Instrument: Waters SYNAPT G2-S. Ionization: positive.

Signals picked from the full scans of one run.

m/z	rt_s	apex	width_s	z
115.630	785	6.6e2	15	-
182.238	785	6.0e2	5	-
115.847	785	5.5e2	45	-
115.422	785	5.1e2	17	-
115.620	785	4.9e2	10	-
115.724	786	1.0e3	14	-
180.465	786	6.2e2	7	-
114.204	786	5.9e2	28	-
116.631	786	5.5e2	10	-
182.736	786	4.6e2	16	-
182.114	786	4.6e2	16	-
115.879	787	1.1e3	8	-
115.736	787	1.0e3	16	-
182.691	787	8.5e2	8	-
115.276	787	7.5e2	6	-
115.519	787	5.7e2	12	-
180.431	787	5.2e2	9	-
115.399	787	4.6e2	11	-
115.368	788	8.1e2	32	-
115.237	788	5.5e2	18	-
180.487	788	5.5e2	11	-
182.162	788	5.1e2	14	-
115.504	788	4.4e2	12	-
115.873	789	8.6e2	10	-
115.789	789	8.2e2	27	-
114.180	789	7.3e2	16	-
182.595	789	7.2e2	22	-
115.378	789	6.7e2	16	-
180.397	789	6.6e2	13	-
182.860	789	6.5e2	11	-
114.115	789	6.1e2	10	-
115.285	789	5.6e2	32	-
182.683	789	5.4e2	17	-
180.528	789	5.0e2	11	-
180.585	789	4.5e2	5	-
115.797	790	7.9e2	24	-
114.121	790	6.8e2	31	-
114.157	790	6.0e2	31	-
115.438	790	5.8e2	5	-
180.405	790	4.7e2	15	-
114.137	790	4.5e2	34	-
426.736	792	6.9e2	23	2
182.551	792	6.3e2	7	-
114.105	792	6.2e2	23	-
115.921	792	6.1e2	25	-
115.948	792	6.1e2	9	-
115.639	792	4.9e2	15	-
180.365	792	4.4e2	21	-
115.657	793	8.5e2	11	-
115.864	793	6.8e2	22	-
182.647	793	6.1e2	10	-
115.604	793	5.8e2	15	-
182.699	793	5.5e2	24	-
182.004	793	4.7e2	7	-
182.618	794	1.2e3	7	-
115.700	794	1.1e3	16	-
115.320	794	1.0e3	9	-
115.841	794	8.1e2	7	-
182.663	794	7.8e2	9	-
115.359	794	7.4e2	18	-
180.392	794	6.0e2	16	-
113.963	794	5.7e2	12	-
180.509	794	5.3e2	13	-
182.104	794	5.1e2	11	-
182.215	794	4.9e2	11	-
114.233	794	4.4e2	13	-
115.764	795	9.8e2	15	-
114.057	795	8.2e2	20	-
115.266	795	8.1e2	10	-
114.146	795	6.6e2	10	-
180.426	795	5.6e2	6	-
182.172	795	5.3e2	22	-
182.847	795	5.3e2	6	-
115.250	795	4.9e2	11	-
115.907	795	4.6e2	11	-
182.945	795	4.4e2	11	-
115.721	796	1.0e3	8	-
114.184	796	6.3e2	7	-
180.437	796	5.7e2	18	-
114.009	796	5.1e2	21	-
114.032	796	4.3e2	7	-
115.775	797	9.3e2	11	-
115.822	797	7.9e2	16	-
115.108	797	6.6e2	11	-
115.311	797	6.4e2	10	-
182.627	797	6.1e2	16	-
116.702	797	5.5e2	7	-
115.349	797	5.1e2	27	-
118.307	797	4.9e2	11	-
182.612	797	4.8e2	10	-
115.675	798	1.4e3	7	-
114.070	798	1.4e3	7	-
114.025	798	8.9e2	7	-
126.054	798	8.0e2	5	-
117.920	798	7.7e2	5	-
182.190	798	6.5e2	16	-
848.509	798	6.5e2	6	-
114.213	798	5.3e2	16	-
182.734	798	4.8e2	13	-
180.421	798	4.8e2	7	-
115.753	799	8.7e2	16	-
113.970	799	7.9e2	14	-
113.997	799	6.4e2	6	-
115.902	799	6.4e2	12	-
115.934	799	6.2e2	41	-
182.742	799	5.3e2	19	-
182.815	799	5.2e2	9	-
114.005	799	5.2e2	14	-
114.141	799	4.8e2	13	-
115.387	799	4.5e2	7	-
115.717	800	9.9e2	18	-
115.814	800	5.6e2	17	-
115.448	800	5.3e2	7	-
118.287	800	4.6e2	13	-
180.411	800	4.5e2	9	-
182.678	800	4.3e2	22	-
114.175	801	8.1e2	11	-
182.756	801	7.0e2	8	-
115.636	801	6.9e2	10	-
182.809	801	6.7e2	20	-
115.368	801	6.4e2	7	-
114.036	801	6.1e2	10	-
115.883	801	5.7e2	6	-
182.266	801	4.6e2	12	-
115.333	801	4.6e2	6	-
182.520	801	4.4e2	14	-
114.067	802	8.3e2	10	-
115.888	802	6.4e2	14	-
182.656	802	6.3e2	43	-
182.054	802	5.3e2	10	-
115.270	802	4.5e2	28	-
120.549	802	4.3e2	16	-
116.744	803	6.6e2	14	-
115.466	803	5.9e2	15	-
114.032	803	5.9e2	11	-
180.535	803	5.9e2	18	-
117.881	803	4.4e2	10	-
115.592	803	4.3e2	29	-
182.093	803	4.3e2	16	-
115.744	804	8.8e2	30	-
116.663	804	7.7e2	5	-
115.479	804	6.7e2	12	-
182.849	804	5.9e2	14	-
115.278	804	5.9e2	9	-
182.637	804	5.8e2	8	-
115.924	804	5.2e2	10	-
115.685	804	5.2e2	18	-
180.575	804	4.7e2	11	-
115.810	805	1.0e3	8	-
115.709	805	8.9e2	6	-
182.672	805	6.6e2	6	-
180.420	805	6.4e2	8	-
114.207	805	6.0e2	13	-
182.763	805	5.6e2	28	-
115.227	805	4.5e2	12	-
115.378	806	8.8e2	7	-
115.853	806	7.9e2	6	-
114.100	806	7.7e2	21	-
114.047	806	6.8e2	10	-
182.796	806	6.7e2	15	-
182.659	806	5.7e2	16	-
115.726	806	5.7e2	8	-
114.019	808	7.9e2	11	-
182.687	808	7.8e2	13	-
189.179	808	6.3e2	9	-
182.119	808	6.2e2	18	-
115.911	808	5.7e2	5	-
115.792	808	5.7e2	16	-
115.680	808	5.5e2	21	-
182.206	808	5.5e2	8	-
115.868	808	5.5e2	18	-
182.623	808	5.1e2	7	-
115.659	808	4.9e2	8	-
115.582	808	4.9e2	16	-
115.779	808	4.6e2	14	-
115.614	808	4.5e2	25	-
115.746	809	7.0e2	7	-
182.073	809	4.6e2	13	-
182.702	810	7.2e2	7	-
182.140	810	6.5e2	20	-
114.083	810	5.8e2	22	-
114.074	810	5.1e2	8	-
115.570	810	5.1e2	11	-
115.431	810	4.5e2	8	-
182.783	812	7.2e2	9	-
115.827	812	6.2e2	14	-
114.188	812	5.9e2	9	-
115.759	812	5.2e2	6	-
115.645	813	7.7e2	22	-
115.733	813	6.3e2	7	-
115.354	813	6.2e2	10	-
115.786	813	6.2e2	12	-
180.555	813	5.6e2	12	-
114.172	813	4.7e2	5	-
114.088	813	4.7e2	7	-
182.676	813	4.6e2	19	-
180.528	813	4.6e2	13	-
115.327	813	4.3e2	12	-
180.498	814	5.0e2	6	-
180.542	814	4.9e2	8	-
180.467	814	4.8e2	6	-
182.827	815	5.5e2	21	-
182.707	815	4.9e2	9	-
115.339	815	4.8e2	26	-
180.561	815	4.8e2	8	-
182.580	815	4.8e2	10	-
182.721	815	4.5e2	29	-
115.718	816	6.8e2	5	-
115.864	816	5.8e2	11	-
182.103	816	4.3e2	7	-
182.588	816	4.3e2	19	-
114.064	817	5.6e2	5	-
180.975	818	5.9e2	21	-
114.053	818	5.5e2	4	-
115.813	818	4.8e2	10	-
113.993	818	4.6e2	11	-
115.413	818	4.4e2	10	-
115.423	819	7.4e2	6	-
115.767	819	5.9e2	11	-
114.094	820	6.9e2	9	-
182.745	820	5.6e2	10	-
120.600	821	4.7e2	13	-
115.429	821	4.3e2	9	-
115.352	823	4.8e2	7	-
126.055	828	8.9e2	26	-
313.139	829	5.5e2	6	-
381.147	830	6.7e2	8	-
283.129	830	6.0e2	18	-
684.200	831	8.2e2	24	-
236.149	831	5.6e2	16	-
100.076	832	1.9e3	35	-
254.101	833	1.2e3	19	-
117.102	836	4.5e2	26	-
758.217	837	1.7e3	14	1
832.237	838	1.5e3	16	1
486.501	839	6.1e2	16	1
833.238	840	1.4e3	10	1
156.065	840	6.4e2	36	-
514.532	843	2.1e3	16	1
686.196	844	4.3e2	19	-
610.177	850	4.3e2	7	-
570.594	852	4.4e2	7	-
760.217	860	8.9e2	40	-
685.200	865	7.8e2	39	-
550.627	878	1.4e3	21	1
684.201	882	1.5e3	123	-
758.219	884	1.3e3	92	-
487.504	893	4.3e2	4	-
687.200	894	4.5e2	38	-
610.186	896	7.2e2	4	-
685.202	900	1.1e3	88	-
611.182	902	6.1e2	60	-
612.179	903	4.6e2	13	-
832.244	906	6.5e2	11	-
760.225	907	4.9e2	15	-
610.188	910	7.9e2	6	-
833.241	914	5.2e2	29	-
268.299	914	4.6e2	22	-
610.182	915	1.0e3	81	-
710.203	916	4.4e2	39	-
832.236	917	6.4e2	23	-
686.199	925	8.4e2	59	-
208.170	925	6.4e2	27	-
124.087	927	4.6e2	19	-
459.474	930	5.0e2	16	-
100.076	933	6.2e2	29	-
458.471	935	1.2e3	48	-
612.181	945	5.8e2	35	-
832.240	947	4.7e2	29	-
710.203	956	6.4e2	5	-
758.230	962	5.0e2	7	-
515.535	966	6.0e2	32	-
759.225	968	4.7e2	9	-
612.184	970	4.3e2	8	-
124.087	972	6.2e2	19	-
710.206	977	5.1e2	28	-
176.875	978	6.2e2	35	-
760.219	980	5.0e2	19	-
686.200	981	5.8e2	15	-
685.207	981	5.5e2	11	-
550.626	1004	4.3e2	33	-
100.076	1005	4.6e2	26	-
307.011	1025	7.1e2	16	-
279.093	1030	7.5e2	21	1
375.213	1034	5.4e2	44	-
685.206	1034	4.8e2	16	-
420.960	1034	4.8e2	8	-
322.989	1038	6.0e2	17	-
710.203	1039	5.0e2	23	-
228.008	1040	4.7e2	20	-
182.999	1042	7.9e2	26	-
280.949	1042	7.0e2	26	-
404.988	1042	5.9e2	20	-
129.139	1042	4.3e2	25	-
101.008	1044	1.6e3	125	-
242.985	1044	6.5e2	17	-
515.536	1044	6.4e2	19	1
758.227	1044	4.7e2	6	-
278.951	1045	1.6e3	52	1
171.098	1046	9.4e2	111	-
268.033	1046	4.6e2	19	-
227.007	1047	2.5e3	118	-
126.022	1047	2.3e3	113	-
368.021	1047	5.3e2	34	-
420.968	1048	7.3e2	9	-
268.299	1048	4.5e2	16	-
610.180	1051	6.5e2	8	1
760.219	1051	4.5e2	46	1
685.200	1055	5.6e2	22	1
145.028	1056	8.1e2	47	-
610.183	1057	5.9e2	28	-
369.022	1058	4.8e2	14	1
420.963	1066	6.5e2	31	-
280.948	1068	6.0e2	6	-
369.019	1068	6.0e2	19	-
285.042	1071	2.4e3	126	-
758.227	1073	4.8e2	11	-
144.032	1074	1.4e3	118	-
684.194	1076	6.1e2	4	-
287.040	1079	9.7e2	75	-
464.999	1080	5.8e2	29	-
286.043	1082	1.1e3	118	-
262.979	1082	6.0e2	28	-
165.051	1082	5.0e2	42	-
243.020	1083	9.8e2	71	-
266.036	1084	1.2e3	99	-
759.215	1084	4.7e2	13	-
367.020	1085	1.0e3	77	-
420.967	1089	5.6e2	14	-
404.989	1091	6.9e2	81	-
368.022	1096	5.8e2	37	-
309.011	1097	6.9e2	63	-
832.237	1097	5.1e2	18	-
760.219	1097	4.5e2	26	-
383.000	1099	8.3e2	8	-
308.013	1099	6.7e2	53	-
284.046	1100	9.3e2	87	-
686.199	1102	6.3e2	6	-
515.537	1104	6.1e2	35	-
242.987	1105	9.6e2	7	-
243.020	1105	7.7e2	47	-
324.989	1105	4.6e2	5	-
323.990	1109	5.0e2	9	-
247.004	1111	4.6e2	37	-
268.034	1114	4.4e2	36	-
384.000	1115	4.6e2	23	-
104.992	1116	5.2e2	45	-
267.037	1116	4.6e2	16	-
198.976	1117	5.1e2	31	-
124.088	1117	4.6e2	9	-
307.012	1118	1.8e3	118	-
262.979	1118	6.6e2	15	-
140.002	1121	1.1e3	35	-
159.008	1121	7.0e2	23	-
760.219	1121	5.0e2	25	-
241.989	1122	1.3e3	55	-
242.985	1122	1.1e3	48	-
382.998	1122	9.2e2	52	-
751.232	1124	5.3e2	46	1
112.112	1124	4.6e2	15	-
158.013	1125	5.2e2	24	-
129.139	1125	4.8e2	42	-
322.989	1127	1.5e3	94	-
247.005	1133	4.3e2	9	-
685.202	1134	6.8e2	15	1
262.980	1135	5.9e2	23	-
309.009	1147	5.4e2	16	-
686.204	1148	4.3e2	12	1
610.182	1158	5.3e2	11	-
686.205	1158	5.1e2	12	-
398.975	1163	5.6e2	26	-
685.202	1163	5.3e2	27	-
382.994	1163	5.1e2	10	-
832.238	1164	4.7e2	17	-
760.223	1165	5.0e2	10	-
710.203	1166	4.5e2	12	-
158.012	1170	5.3e2	67	-
338.967	1171	5.8e2	31	-
833.239	1173	4.3e2	55	-
301.019	1175	5.2e2	82	-
140.002	1179	1.5e3	113	-
686.196	1182	4.7e2	11	-
832.240	1183	5.7e2	16	-
262.979	1185	5.1e2	12	-
685.201	1187	7.4e2	33	-
362.366	1191	5.3e2	12	1
159.008	1195	8.9e2	14	-
686.202	1195	5.4e2	17	-
758.219	1201	9.0e2	60	-
760.220	1203	5.8e2	28	-
834.236	1214	5.1e2	11	-
383.000	1225	4.9e2	17	-
751.233	1227	5.5e2	25	-
262.981	1227	5.4e2	5	-
686.208	1227	4.5e2	12	-
834.242	1234	4.7e2	3	1
338.967	1236	6.6e2	58	-
515.539	1240	5.3e2	13	-
759.224	1246	4.8e2	14	-
684.201	1248	1.1e3	197	-
